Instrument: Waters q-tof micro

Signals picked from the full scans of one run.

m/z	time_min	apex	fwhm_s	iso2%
152.070	0.58	2.4e3	2	-
160.034	0.58	1.8e3	3	-
176.065	0.58	1.7e3	2	-
722.271	0.58	1.4e3	2	-
170.081	0.58	1.4e3	3	-
260.185	0.58	6.0e3	2	-
177.112	0.59	1.4e3	4	-
132.102	0.59	1.4e3	3	-
288.216	0.59	2.0e3	3	-
327.203	0.59	1.7e3	1	-
120.081	0.60	2.9e3	5	-
302.195	0.62	1.9e3	4	-
486.355	0.62	1.4e3	1	-
485.358	0.62	5.0e3	3	8
243.185	0.62	2.5e3	2	-
443.233	0.63	4.1e3	3	-
172.150	0.64	1.4e3	1	-
250.178	0.65	2.7e3	3	-
228.197	0.65	1.4e3	3	-
453.169	0.68	2.3e3	2	-
415.212	0.69	9.8e3	3	-
119.086	0.69	3.7e3	3	-
471.306	0.69	2.7e3	2	-
460.269	0.70	4.6e3	3	-
768.536	0.71	1.4e3	3	-
343.294	0.74	1.7e3	2	-
240.233	0.75	3.6e3	5	-
381.249	0.75	1.6e3	3	-
370.294	0.75	1.4e3	3	-
280.136	0.77	2.6e3	2	-
478.320	0.77	2.1e3	2	-
301.284	0.78	2.0e3	3	-
200.237	0.79	1.6e3	3	-
317.196	0.79	7.8e3	3	-
452.321	0.79	1.1e4	3	6
435.295	0.79	6.6e3	3	-
480.348	0.79	2.5e3	2	-
457.276	0.79	2.3e3	2	-
145.122	0.79	1.5e3	2	-
385.271	0.79	1.5e3	2	-
